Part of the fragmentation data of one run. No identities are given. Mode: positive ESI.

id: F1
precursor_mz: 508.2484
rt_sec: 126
productMz: [70.0290, 86.0639, 110.0418, 120.0525, 129.0755, 171.0552, 209.0839, 227.0966, 228.1000, 391.2004, 392.2033, 419.1966, 420.2013, 508.2490]
intensity: [80, 108, 999, 89, 111, 84, 85, 532, 128, 315, 108, 222, 84, 407]

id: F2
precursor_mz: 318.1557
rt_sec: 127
productMz: [70.0295, 84.0473, 120.0527, 129.0752, 130.0240, 136.0496, 147.0519, 147.0882, 181.0759, 227.0975, 244.1133, 244.1498, 255.0974, 300.1580]
intensity: [391, 423, 293, 982, 205, 849, 297, 271, 208, 533, 469, 541, 291, 999]

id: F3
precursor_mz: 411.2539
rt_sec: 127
productMz: [70.0294, 72.0458, 116.0419, 171.1268, 199.1239, 213.1053, 214.1082, 227.1224]
intensity: [117, 31, 182, 112, 35, 999, 135, 162]

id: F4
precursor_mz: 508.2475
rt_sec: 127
productMz: [86.0635, 110.0421, 129.0752, 155.0569, 156.0533, 171.0544, 209.0844, 227.0967, 228.1012, 391.2014, 392.2057, 419.1964, 420.2011, 508.2476]
intensity: [101, 999, 94, 71, 69, 76, 114, 562, 80, 345, 86, 164, 66, 438]

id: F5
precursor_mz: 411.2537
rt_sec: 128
productMz: [70.0293, 72.0454, 116.0421, 136.0498, 171.1271, 199.1241, 213.1050, 214.1087, 227.1219, 228.1247]
intensity: [174, 57, 213, 35, 123, 37, 999, 141, 174, 38]

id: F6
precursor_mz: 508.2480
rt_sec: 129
productMz: [86.0632, 110.0419, 111.0450, 129.0758, 156.0541, 209.0845, 227.0968, 228.1000, 391.2017, 392.2057, 419.1978, 420.2001, 437.2093, 508.2477]
intensity: [96, 999, 62, 58, 56, 123, 516, 71, 320, 83, 197, 62, 63, 459]

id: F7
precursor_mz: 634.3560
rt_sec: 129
productMz: [129.0754, 147.0517, 244.1136, 244.1502, 245.0793, 245.1170, 256.1505, 292.1541, 328.1547, 341.1723, 391.2267, 392.1563, 571.3233, 634.3541]
intensity: [162, 190, 999, 171, 89, 125, 113, 143, 88, 96, 224, 134, 100, 99]

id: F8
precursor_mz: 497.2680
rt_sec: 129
productMz: [70.0292, 110.0423, 115.0579, 127.0599, 129.0759, 155.0583, 156.0600, 189.0681, 212.1220, 213.0689, 230.0970, 231.0998, 244.1123, 269.1475]
intensity: [159, 82, 115, 437, 168, 714, 88, 86, 173, 225, 999, 129, 149, 107]

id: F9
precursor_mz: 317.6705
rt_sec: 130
productMz: [70.0293, 84.0475, 119.0214, 129.0754, 130.0234, 136.0498, 147.0518, 147.0880, 227.0948, 244.1136, 244.1495, 255.0979, 256.1503, 300.1588]
intensity: [395, 285, 197, 953, 210, 999, 255, 185, 393, 536, 315, 192, 182, 742]

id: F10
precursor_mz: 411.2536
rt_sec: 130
productMz: [70.0295, 72.0455, 116.0422, 171.1272, 199.1243, 213.1053, 214.1080, 227.1218]
intensity: [117, 49, 181, 107, 31, 999, 139, 152]

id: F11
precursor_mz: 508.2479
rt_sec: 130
productMz: [86.0632, 110.0421, 111.0450, 129.0759, 156.0539, 209.0849, 227.0965, 228.0999, 391.2013, 392.2040, 419.1979, 420.1990, 437.2054, 508.2483]
intensity: [94, 999, 67, 66, 65, 119, 524, 67, 314, 96, 202, 57, 56, 434]

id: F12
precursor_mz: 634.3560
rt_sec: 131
productMz: [129.0753, 147.0519, 244.1135, 244.1501, 245.0795, 245.1161, 256.1507, 292.1528, 328.1559, 341.1718, 391.2260, 392.1569, 571.3237, 634.3549]
intensity: [168, 142, 999, 193, 106, 146, 102, 150, 125, 115, 200, 152, 128, 109]

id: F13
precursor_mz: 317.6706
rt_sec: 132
productMz: [70.0294, 84.0476, 129.0755, 130.0234, 136.0499, 147.0519, 147.0881, 227.0963, 244.1135, 244.1503, 255.0981, 256.1500, 292.1530, 300.1591]
intensity: [415, 348, 945, 209, 999, 286, 199, 478, 516, 331, 212, 184, 182, 828]

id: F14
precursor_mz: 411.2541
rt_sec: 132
productMz: [70.0294, 72.0451, 116.0421, 120.0528, 171.1272, 213.1052, 214.1079, 227.1224]
intensity: [121, 41, 194, 32, 120, 999, 130, 125]

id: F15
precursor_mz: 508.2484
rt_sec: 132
productMz: [86.0636, 110.0421, 111.0451, 155.0585, 156.0537, 171.0537, 209.0851, 227.0968, 228.1002, 391.2007, 392.2057, 419.1974, 437.2064, 508.2482]
intensity: [107, 999, 71, 66, 67, 59, 123, 589, 86, 299, 85, 207, 63, 447]

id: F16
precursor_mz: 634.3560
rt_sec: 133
productMz: [129.0751, 147.0521, 244.1136, 244.1500, 245.0810, 245.1159, 256.1505, 292.1531, 328.1559, 341.1716, 391.2265, 392.1563, 571.3216, 634.3547]
intensity: [185, 136, 999, 237, 128, 153, 122, 148, 130, 148, 242, 163, 167, 125]

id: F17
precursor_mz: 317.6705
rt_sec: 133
productMz: [70.0293, 84.0474, 119.0212, 129.0755, 130.0236, 136.0500, 147.0519, 147.0879, 181.0763, 227.0973, 244.1134, 244.1498, 255.0979, 300.1589]
intensity: [432, 379, 200, 999, 216, 986, 285, 250, 195, 544, 492, 436, 280, 997]

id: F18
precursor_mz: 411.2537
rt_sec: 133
productMz: [70.0294, 72.0456, 116.0421, 129.0754, 136.0495, 171.1269, 213.1051, 214.1081, 227.1223]
intensity: [138, 46, 171, 40, 35, 113, 999, 132, 115]

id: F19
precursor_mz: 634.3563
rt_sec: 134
productMz: [129.0757, 147.0524, 181.0764, 244.1135, 244.1494, 245.0806, 245.1152, 256.1509, 292.1517, 328.1555, 341.1721, 391.2266, 392.1568, 571.3214]
intensity: [272, 174, 194, 999, 375, 176, 165, 107, 140, 211, 278, 248, 292, 263]

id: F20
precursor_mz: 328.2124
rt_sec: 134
productMz: [70.0294, 72.0453, 84.0480, 86.0274, 86.0636, 107.0192, 110.0417, 116.0421, 120.0523, 129.0752, 136.0494, 183.1279, 185.1440, 229.1376]
intensity: [320, 284, 123, 96, 970, 96, 167, 999, 218, 136, 240, 205, 872, 155]

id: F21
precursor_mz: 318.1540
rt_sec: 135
productMz: [70.0295, 84.0475, 120.0529, 129.0754, 130.0597, 136.0498, 147.0884, 153.0783, 181.0762, 227.1000, 244.1498, 255.0978, 300.1587, 301.1611]
intensity: [316, 294, 221, 363, 164, 224, 242, 164, 162, 524, 557, 301, 999, 203]

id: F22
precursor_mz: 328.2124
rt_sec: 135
productMz: [70.0296, 72.0453, 84.0477, 86.0636, 110.0419, 116.0418, 120.0525, 129.0752, 136.0502, 169.0545, 183.1283, 185.1440, 186.1474, 229.1378]
intensity: [290, 280, 137, 927, 139, 999, 244, 154, 141, 60, 169, 839, 82, 115]

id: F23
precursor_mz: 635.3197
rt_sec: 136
productMz: [129.0756, 171.0543, 181.0761, 213.1048, 244.1137, 244.1504, 245.0800, 328.1545, 341.1725, 391.2255, 392.1564, 571.3220, 572.3247, 635.3225]
intensity: [270, 245, 387, 201, 999, 865, 355, 518, 889, 266, 553, 436, 190, 711]

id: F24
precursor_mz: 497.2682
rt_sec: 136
productMz: [70.0297, 115.0578, 127.0595, 129.0753, 133.0342, 155.0577, 156.0592, 171.0541, 212.1210, 213.0688, 230.0968, 231.0995, 244.1494, 269.1466]
intensity: [162, 71, 397, 104, 80, 670, 79, 71, 158, 151, 999, 148, 106, 80]

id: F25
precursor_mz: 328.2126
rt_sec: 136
productMz: [70.0295, 72.0453, 84.0475, 86.0634, 87.0672, 110.0426, 116.0422, 120.0529, 129.0755, 136.0498, 183.1275, 185.1441, 186.1473, 229.1373]
intensity: [296, 311, 133, 965, 60, 98, 999, 224, 121, 57, 129, 828, 49, 131]

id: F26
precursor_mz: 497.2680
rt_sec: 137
productMz: [70.0295, 115.0576, 127.0594, 129.0757, 133.0336, 155.0580, 156.0602, 171.0552, 212.1215, 213.0691, 230.0966, 231.0998, 244.1496, 269.1466]
intensity: [173, 61, 426, 105, 68, 669, 78, 84, 106, 186, 999, 169, 105, 61]

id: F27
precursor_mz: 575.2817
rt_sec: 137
productMz: [70.0294, 120.0527, 155.0581, 171.0547, 185.0715, 213.1048, 217.1153, 226.1018, 229.1380, 245.1123, 331.1513, 428.2077, 429.2097, 575.2800]
intensity: [281, 438, 198, 195, 171, 370, 707, 360, 634, 459, 616, 999, 282, 241]

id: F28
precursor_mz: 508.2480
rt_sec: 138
productMz: [86.0637, 110.0421, 111.0448, 156.0534, 166.0391, 209.0852, 227.0969, 228.0998, 391.2016, 392.2043, 419.1973, 420.2005, 437.2079, 508.2480]
intensity: [105, 999, 68, 66, 47, 99, 475, 67, 265, 74, 165, 49, 48, 377]

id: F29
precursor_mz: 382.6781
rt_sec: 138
productMz: [70.0294, 129.0755, 147.0880, 167.0590, 178.0287, 183.1285, 195.0569, 196.0410, 217.1156, 226.1381, 229.1381, 244.1500, 259.0605, 286.1627]
intensity: [212, 211, 290, 468, 177, 270, 315, 307, 322, 148, 142, 999, 138, 336]

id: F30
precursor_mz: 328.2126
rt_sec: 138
productMz: [70.0294, 72.0455, 84.0478, 86.0635, 110.0421, 116.0420, 120.0532, 129.0757, 169.1108, 183.1281, 185.1441, 213.1417, 217.1008, 229.1377]
intensity: [371, 276, 114, 898, 131, 999, 203, 151, 52, 237, 802, 66, 52, 95]

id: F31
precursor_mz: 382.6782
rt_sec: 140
productMz: [70.0294, 129.0755, 147.0883, 167.0593, 178.0290, 183.1287, 185.0721, 195.0568, 196.0410, 217.1158, 226.1379, 244.1499, 245.1529, 286.1631]
intensity: [233, 193, 315, 487, 205, 241, 135, 368, 336, 339, 157, 999, 135, 286]

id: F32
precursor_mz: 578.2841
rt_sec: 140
productMz: [70.0295, 120.0529, 171.0548, 185.0708, 217.1148, 226.1019, 229.1380, 245.1126, 268.1161, 312.1807, 331.1513, 332.1180, 376.1823, 428.2084]
intensity: [318, 477, 252, 232, 591, 361, 999, 407, 230, 229, 569, 241, 315, 867]

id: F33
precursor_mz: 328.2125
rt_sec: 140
productMz: [70.0295, 72.0453, 84.0476, 86.0635, 87.0666, 110.0423, 116.0423, 120.0531, 129.0756, 169.1122, 183.1285, 185.1443, 217.1013, 229.1387]
intensity: [478, 261, 167, 990, 70, 187, 999, 226, 253, 63, 349, 859, 90, 124]

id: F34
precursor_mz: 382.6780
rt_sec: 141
productMz: [70.0295, 129.0755, 147.0883, 167.0591, 178.0283, 183.1286, 185.0712, 195.0568, 196.0411, 217.1155, 226.1381, 244.1499, 245.1525, 286.1628]
intensity: [233, 176, 283, 480, 176, 163, 139, 332, 310, 328, 151, 999, 144, 186]

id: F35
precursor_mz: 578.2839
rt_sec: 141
productMz: [70.0292, 120.0528, 171.0540, 185.0715, 217.1075, 226.1015, 229.1377, 245.1122, 314.1593, 331.1509, 332.1175, 376.1824, 428.2082, 514.2836]
intensity: [250, 346, 248, 266, 459, 252, 999, 242, 536, 387, 225, 302, 564, 229]

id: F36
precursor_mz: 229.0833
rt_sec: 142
productMz: [70.0297, 125.0437, 143.0477, 153.0781, 158.0726, 168.0578, 181.0762, 182.0777]
intensity: [37, 410, 46, 111, 87, 43, 999, 60]

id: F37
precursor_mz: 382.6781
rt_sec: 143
productMz: [70.0294, 129.0756, 147.0883, 167.0592, 178.0285, 185.0717, 195.0569, 196.0411, 213.0687, 217.1156, 226.1382, 244.1500, 245.1530, 259.0598]
intensity: [173, 170, 271, 478, 189, 137, 323, 324, 112, 336, 145, 999, 134, 126]

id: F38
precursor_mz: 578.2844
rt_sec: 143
productMz: [70.0294, 120.0527, 171.0543, 217.1036, 226.1014, 229.1378, 235.1026, 245.1124, 266.1102, 314.1599, 331.1514, 363.1681, 376.1815, 428.2081]
intensity: [288, 377, 312, 721, 342, 999, 289, 277, 312, 688, 432, 292, 285, 640]

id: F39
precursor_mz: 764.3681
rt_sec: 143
productMz: [196.0410, 217.1156, 226.1376, 244.1500, 245.1534, 259.0612, 277.0721, 488.2834, 489.2873, 493.2090, 521.2035, 700.3676, 701.3718, 764.3666]
intensity: [149, 330, 89, 663, 91, 108, 346, 355, 101, 90, 114, 394, 168, 999]

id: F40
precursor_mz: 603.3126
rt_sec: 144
productMz: [70.0294, 136.0496, 147.0519, 169.1113, 197.1089, 227.0859, 233.1123, 244.1136, 245.1164, 261.1094, 360.1829, 407.1862, 504.2418, 603.3128]
intensity: [65, 94, 159, 150, 190, 56, 69, 999, 142, 68, 48, 97, 59, 220]

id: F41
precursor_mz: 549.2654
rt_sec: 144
productMz: [70.0293, 110.0419, 115.0578, 127.0597, 155.0578, 171.0544, 181.0762, 198.1042, 209.0742, 226.1017, 227.0979, 229.1014, 341.1720, 532.2484]
intensity: [245, 649, 544, 484, 710, 287, 559, 295, 738, 999, 539, 530, 333, 418]

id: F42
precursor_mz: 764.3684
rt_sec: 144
productMz: [196.0408, 217.1159, 226.1378, 244.1499, 245.1530, 259.0598, 277.0719, 488.2834, 489.2861, 521.2034, 682.3568, 700.3677, 701.3707, 764.3665]
intensity: [189, 406, 135, 830, 105, 145, 434, 383, 117, 121, 93, 393, 174, 999]

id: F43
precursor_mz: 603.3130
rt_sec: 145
productMz: [70.0294, 136.0497, 147.0517, 169.1115, 197.1087, 227.0854, 233.1119, 244.1135, 245.1164, 261.1089, 360.1823, 407.1853, 504.2424, 603.3120]
intensity: [58, 94, 179, 125, 200, 48, 70, 999, 161, 64, 49, 90, 51, 220]

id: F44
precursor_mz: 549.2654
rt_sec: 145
productMz: [70.0294, 110.0420, 115.0579, 127.0594, 155.0578, 171.0543, 181.0766, 198.1039, 209.0744, 226.1012, 227.0973, 229.1021, 341.1721, 532.2490]
intensity: [317, 996, 588, 488, 716, 286, 586, 305, 759, 999, 819, 428, 313, 665]

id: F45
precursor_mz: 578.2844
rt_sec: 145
productMz: [70.0293, 120.0528, 171.0543, 217.1032, 226.1019, 229.1379, 235.1024, 245.1128, 266.1104, 314.1596, 331.1505, 363.1689, 428.2083, 429.2109]
intensity: [409, 484, 434, 999, 446, 270, 312, 376, 277, 805, 559, 323, 833, 297]

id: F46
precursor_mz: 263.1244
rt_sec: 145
productMz: [70.0294, 103.0239, 116.0419, 120.0528, 121.0561, 170.0465]
intensity: [97, 128, 195, 999, 68, 33]

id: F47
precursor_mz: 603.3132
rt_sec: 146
productMz: [70.0296, 136.0500, 147.0522, 169.1113, 197.1092, 227.0861, 233.1120, 244.1137, 245.1165, 261.1092, 360.1835, 407.1862, 504.2421, 603.3121]
intensity: [61, 101, 180, 145, 195, 57, 71, 999, 144, 60, 46, 100, 57, 209]

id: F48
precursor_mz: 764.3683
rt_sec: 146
productMz: [155.0576, 171.0544, 196.0407, 217.1156, 244.1134, 244.1503, 277.0721, 488.2841, 489.2852, 495.2522, 700.3680, 701.3718, 762.4138, 764.3666]
intensity: [175, 156, 143, 402, 215, 766, 384, 350, 143, 136, 402, 175, 202, 999]

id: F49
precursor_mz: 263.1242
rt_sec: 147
productMz: [70.0295, 86.0268, 103.0242, 116.0422, 120.0528, 121.0565, 160.0885, 170.0471, 170.0734, 187.1015]
intensity: [86, 32, 128, 154, 999, 60, 42, 59, 33, 37]

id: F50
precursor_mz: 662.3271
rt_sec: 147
productMz: [70.0293, 127.0597, 136.0497, 155.0581, 171.0543, 203.0839, 217.1006, 229.1024, 244.1138, 300.1432, 306.1081, 314.1598, 391.2007, 435.2173]
intensity: [262, 314, 408, 410, 330, 999, 303, 303, 768, 300, 444, 511, 275, 408]

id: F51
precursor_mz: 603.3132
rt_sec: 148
productMz: [70.0294, 136.0497, 147.0519, 169.1115, 197.1090, 227.0856, 233.1122, 244.1137, 245.1167, 261.1092, 360.1827, 407.1860, 504.2413, 603.3129]
intensity: [68, 101, 184, 144, 195, 57, 76, 999, 142, 60, 43, 91, 49, 185]

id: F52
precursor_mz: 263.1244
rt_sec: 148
productMz: [70.0298, 103.0236, 110.0420, 116.0418, 120.0527, 121.0566, 160.0887, 170.0461, 170.0736, 187.1019]
intensity: [89, 121, 33, 156, 999, 70, 50, 69, 39, 39]

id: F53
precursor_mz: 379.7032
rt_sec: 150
productMz: [70.0296, 86.0636, 102.0246, 110.0416, 115.0581, 120.0527, 129.0755, 136.0499, 143.0928, 159.0536, 171.0905, 187.0510, 244.1503, 314.1705]
intensity: [147, 316, 116, 115, 130, 145, 194, 324, 999, 103, 160, 135, 132, 126]

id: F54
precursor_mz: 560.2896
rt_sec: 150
productMz: [70.0295, 86.0272, 86.0633, 120.0528, 127.0594, 129.0753, 143.0571, 155.0578, 171.0544, 203.0839, 217.1004, 218.1039, 231.0809, 244.1136]
intensity: [235, 146, 149, 118, 238, 250, 99, 257, 302, 384, 999, 137, 494, 126]

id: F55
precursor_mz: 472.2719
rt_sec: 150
productMz: [70.0294, 86.0270, 86.0634, 127.0595, 129.0755, 143.0926, 147.0519, 155.0580, 169.1115, 171.0545, 183.1286, 189.0667, 197.1092, 211.1253]
intensity: [638, 436, 509, 544, 681, 375, 582, 876, 809, 464, 904, 999, 389, 577]

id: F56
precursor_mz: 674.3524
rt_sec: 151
productMz: [147.0519, 227.0861, 233.1122, 244.1137, 245.1167, 261.1091, 268.1518, 407.1862, 504.2422, 505.2451]
intensity: [120, 39, 138, 999, 135, 79, 50, 48, 192, 64]

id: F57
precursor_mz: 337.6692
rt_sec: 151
productMz: [70.0293, 72.0453, 130.0234, 136.0498, 143.0930, 144.0963, 147.0519, 171.0910, 227.0856, 233.1122, 234.1153, 244.1135, 245.1164, 261.1088]
intensity: [209, 149, 269, 202, 660, 51, 549, 97, 228, 452, 67, 999, 121, 163]

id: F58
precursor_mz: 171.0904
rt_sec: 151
productMz: [115.0255, 116.0269, 142.0399, 168.0457, 169.0537]
intensity: [301, 37, 61, 148, 999]

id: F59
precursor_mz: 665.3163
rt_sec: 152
productMz: [70.0296, 127.0599, 129.0756, 136.0500, 155.0582, 171.0546, 201.1049, 203.0838, 217.1008, 229.1017, 244.1136, 300.1429, 314.1609, 662.3242]
intensity: [191, 210, 223, 204, 283, 270, 167, 999, 215, 661, 477, 524, 326, 207]

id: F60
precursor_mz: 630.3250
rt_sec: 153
productMz: [147.0520, 197.1093, 217.1012, 240.1187, 244.1137, 245.1161, 312.1810, 318.1549, 369.1842, 387.1956, 391.1905, 411.2538, 627.3708, 630.3246]
intensity: [172, 93, 157, 70, 999, 161, 112, 78, 79, 80, 104, 137, 101, 265]

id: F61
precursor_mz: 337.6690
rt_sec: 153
productMz: [70.0294, 72.0455, 130.0233, 136.0499, 143.0928, 144.0959, 147.0519, 171.0905, 227.0857, 233.1119, 234.1155, 244.1135, 245.1164, 261.1087]
intensity: [221, 145, 284, 203, 658, 57, 550, 97, 207, 440, 71, 999, 113, 148]

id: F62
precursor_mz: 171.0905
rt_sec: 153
productMz: [115.0258, 116.0268, 142.0395, 168.0459, 169.0538]
intensity: [339, 35, 71, 141, 999]

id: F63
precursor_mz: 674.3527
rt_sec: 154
productMz: [147.0520, 227.0859, 233.1122, 244.1137, 245.1166, 261.1091, 268.1516, 407.1865, 504.2423, 505.2452]
intensity: [111, 42, 136, 999, 134, 78, 50, 49, 153, 53]

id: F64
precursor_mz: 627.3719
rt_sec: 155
productMz: [147.0519, 169.1113, 183.1284, 197.1092, 211.1261, 217.1008, 244.1137, 245.1158, 294.1693, 310.2017, 312.1807, 318.1549, 411.2537, 627.3709]
intensity: [182, 161, 165, 292, 208, 451, 999, 119, 118, 105, 329, 232, 381, 267]

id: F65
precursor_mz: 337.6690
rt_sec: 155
productMz: [70.0296, 72.0452, 86.0632, 110.0422, 120.0530, 129.0754, 130.0235, 136.0498, 143.0928, 147.0518, 169.1120, 227.0863, 233.1125, 244.1135]
intensity: [450, 242, 206, 205, 600, 215, 308, 361, 804, 611, 169, 240, 467, 999]

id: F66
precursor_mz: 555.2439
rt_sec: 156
productMz: [70.0294, 120.0530, 136.0499, 147.0520, 155.0579, 183.1287, 211.1261, 215.1212, 227.0865, 244.1136, 245.0978, 246.1008, 283.1315, 553.3323]
intensity: [98, 184, 254, 61, 45, 40, 64, 44, 38, 312, 999, 147, 128, 43]

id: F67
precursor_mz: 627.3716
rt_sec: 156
productMz: [70.0298, 147.0518, 169.1114, 183.1287, 197.1091, 211.1261, 215.1212, 217.1004, 244.1135, 294.1696, 312.1804, 318.1552, 411.2533, 627.3702]
intensity: [208, 189, 283, 294, 528, 314, 188, 800, 999, 191, 507, 352, 578, 436]

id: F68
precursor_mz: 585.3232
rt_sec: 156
productMz: [86.0635, 131.0914, 155.0578, 171.0545, 197.1094, 199.0888, 226.1019, 227.0862, 229.1017, 242.1340, 344.1723, 345.1757, 486.2524, 585.3248]
intensity: [170, 175, 169, 194, 156, 403, 475, 604, 272, 180, 999, 227, 207, 163]

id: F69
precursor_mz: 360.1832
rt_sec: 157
productMz: [70.0294, 116.0423, 120.0528, 121.0557, 129.0752, 144.0554, 169.0540, 170.0570, 171.0690, 197.0515, 217.1156, 218.1190, 245.1129, 263.1248]
intensity: [655, 559, 846, 92, 108, 134, 990, 144, 97, 128, 999, 143, 89, 429]

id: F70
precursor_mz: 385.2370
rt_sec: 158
productMz: [70.0295, 86.0635, 120.0530, 127.0598, 128.0628, 129.0757, 143.0928, 155.0580, 156.0597, 169.1112, 195.0938, 215.1214, 216.1244, 272.1467]
intensity: [280, 152, 52, 518, 44, 59, 57, 513, 52, 99, 50, 999, 127, 222]

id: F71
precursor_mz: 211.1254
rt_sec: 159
productMz: [70.0293, 86.0637, 98.0290, 114.0626, 127.0596, 137.0457, 138.1020, 153.0424, 154.0498, 155.0554, 155.1307, 183.1282, 194.0968, 211.1258]
intensity: [295, 226, 227, 124, 51, 44, 460, 145, 999, 73, 165, 303, 43, 401]

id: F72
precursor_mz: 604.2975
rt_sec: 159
productMz: [70.0293, 136.0498, 169.1116, 171.0545, 197.1092, 227.0862, 233.1124, 261.1092, 326.1609, 360.1825, 441.2290, 489.2313, 490.2342, 604.2963]
intensity: [308, 580, 699, 381, 727, 900, 722, 972, 999, 413, 285, 729, 280, 426]

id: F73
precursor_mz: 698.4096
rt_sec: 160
productMz: [171.0912, 183.1288, 199.0887, 211.1261, 217.1008, 268.1519, 294.1692, 312.1810, 313.1839, 318.1552, 383.2216, 482.2935, 528.3006, 529.3034]
intensity: [101, 393, 102, 513, 670, 239, 223, 999, 192, 434, 176, 254, 511, 169]

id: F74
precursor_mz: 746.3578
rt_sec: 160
productMz: [70.0293, 129.0759, 217.1158, 226.1381, 244.1503, 245.1537, 259.0604, 356.1185, 475.1969, 488.2833, 682.3572, 683.3601, 743.4007, 746.3567]
intensity: [92, 106, 559, 172, 932, 117, 184, 105, 113, 152, 682, 318, 130, 999]

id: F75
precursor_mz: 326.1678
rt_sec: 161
productMz: [70.0295, 84.0474, 103.0239, 116.0421, 120.0529, 121.0563, 129.0757, 136.0497, 226.1380, 247.1287, 274.1414, 279.1211, 292.1535, 320.1505]
intensity: [84, 70, 105, 161, 999, 87, 477, 164, 211, 35, 35, 96, 44, 80]

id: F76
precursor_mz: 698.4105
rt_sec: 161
productMz: [129.0757, 155.0580, 183.1285, 211.1261, 217.1004, 268.1516, 294.1696, 312.1807, 313.1835, 318.1552, 383.2220, 482.2930, 528.3003, 529.3032]
intensity: [134, 147, 407, 545, 688, 234, 216, 999, 179, 441, 175, 250, 488, 159]

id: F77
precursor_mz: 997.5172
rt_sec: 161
productMz: [314.1602, 346.1428, 363.1687, 428.2074, 446.2098, 474.2059, 475.2095, 524.3065, 571.2603, 656.3523, 684.3488, 685.3517, 686.3553, 997.5158]
intensity: [235, 81, 113, 61, 85, 567, 133, 74, 100, 153, 731, 283, 60, 999]

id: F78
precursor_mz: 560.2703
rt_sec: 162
productMz: [70.0293, 120.0529, 141.0772, 169.0751, 170.0784, 190.1026, 217.1156, 245.0980, 246.1013, 298.1435, 316.1546, 341.1721, 392.1745, 560.2700]
intensity: [85, 148, 255, 380, 45, 57, 72, 999, 137, 43, 81, 44, 100, 91]

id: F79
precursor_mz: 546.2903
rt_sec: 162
productMz: [70.0295, 116.0422, 136.0498, 143.0931, 155.0578, 171.0905, 215.1210, 233.1120, 234.1151, 261.1089, 262.1124, 272.1467, 279.1212, 376.1786]
intensity: [128, 136, 163, 123, 68, 82, 230, 999, 182, 492, 104, 57, 192, 175]

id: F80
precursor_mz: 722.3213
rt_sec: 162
productMz: [155.0576, 171.0543, 226.1016, 244.1139, 267.1025, 295.0990, 323.1597, 328.1558, 331.1513, 341.1726, 392.1564, 428.2084, 429.2110, 722.3203]
intensity: [55, 51, 87, 50, 91, 54, 75, 57, 198, 69, 83, 999, 244, 72]

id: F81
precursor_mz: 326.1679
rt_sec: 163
productMz: [70.0295, 84.0478, 103.0238, 116.0422, 120.0529, 121.0563, 129.0755, 136.0499, 183.1281, 226.1380, 247.1286, 274.1411, 279.1202, 320.1494]
intensity: [109, 69, 96, 182, 999, 78, 456, 160, 144, 215, 34, 44, 97, 77]

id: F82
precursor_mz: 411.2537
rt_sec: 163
productMz: [70.0294, 98.0655, 112.0833, 141.1136, 153.0785, 154.0817, 169.1115, 170.1144, 181.0763, 197.1091, 215.1212, 216.1243, 298.1641, 299.1668]
intensity: [158, 93, 118, 128, 999, 104, 564, 69, 293, 376, 761, 100, 397, 69]

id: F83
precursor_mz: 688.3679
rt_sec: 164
productMz: [70.0294, 161.0693, 189.0672, 215.1217, 233.1123, 241.1029, 244.1148, 258.1306, 259.1335, 261.1099, 268.1516, 421.2028, 518.2584, 519.2624]
intensity: [43, 170, 53, 45, 128, 48, 48, 999, 147, 71, 47, 42, 149, 53]

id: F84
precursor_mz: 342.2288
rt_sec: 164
productMz: [70.0294, 86.0635, 183.1285, 229.1378, 230.1410]
intensity: [240, 128, 97, 999, 90]

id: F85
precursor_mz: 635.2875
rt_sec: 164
productMz: [70.0294, 147.0520, 155.0574, 171.0550, 183.1288, 211.1262, 217.1156, 244.1140, 245.1136, 267.1031, 277.0720, 341.1726, 342.1755, 360.1829]
intensity: [106, 112, 118, 121, 132, 124, 276, 574, 247, 132, 105, 999, 216, 123]

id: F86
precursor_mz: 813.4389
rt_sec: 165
productMz: [183.1287, 211.1261, 217.1012, 244.1138, 294.1696, 312.1810, 313.1839, 318.1554, 383.1854, 528.3006, 529.3038, 597.3239, 598.3269, 813.4382]
intensity: [244, 322, 485, 263, 200, 910, 160, 447, 133, 999, 298, 617, 235, 268]

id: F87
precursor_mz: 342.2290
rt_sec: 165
productMz: [70.0293, 86.0635, 142.0973, 183.1285, 211.1264, 229.1379, 230.1407]
intensity: [286, 158, 36, 131, 34, 999, 93]

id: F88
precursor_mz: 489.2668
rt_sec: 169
productMz: [70.0295, 86.0637, 116.0420, 120.0530, 136.0497, 183.1284, 211.1258, 217.1154, 233.1119, 244.1138, 245.1129, 246.1157, 261.1088, 279.1208]
intensity: [362, 163, 336, 232, 748, 675, 626, 231, 999, 231, 892, 176, 465, 364]

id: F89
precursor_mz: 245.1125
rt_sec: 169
productMz: [70.0296, 98.0286, 103.0241, 120.0528, 121.0564, 126.0517, 137.0455, 148.0516, 153.0421, 154.0499, 155.0531, 172.0904, 217.1159, 245.1126]
intensity: [151, 56, 77, 544, 38, 34, 31, 36, 119, 999, 57, 209, 75, 84]

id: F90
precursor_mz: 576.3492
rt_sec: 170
productMz: [110.0420, 116.0422, 178.1129, 183.1286, 211.1259, 212.1291, 223.1383, 224.1412, 229.1379, 251.1352, 252.1383, 326.1971, 461.2827, 576.3483]
intensity: [374, 154, 217, 683, 782, 122, 999, 159, 122, 840, 148, 382, 140, 160]

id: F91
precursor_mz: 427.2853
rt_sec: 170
productMz: [70.0293, 72.0454, 86.0634, 116.0420, 128.0802, 169.1111, 171.1272, 183.1288, 185.1442, 197.1092, 199.1241, 211.1260, 215.1212, 216.1242]
intensity: [211, 66, 162, 109, 67, 289, 67, 237, 138, 130, 47, 254, 999, 129]

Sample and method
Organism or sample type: Bacillus sp.
MS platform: impact HD
Sample: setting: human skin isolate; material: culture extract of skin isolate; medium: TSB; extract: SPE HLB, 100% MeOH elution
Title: Human Skin Microbiome Isolates
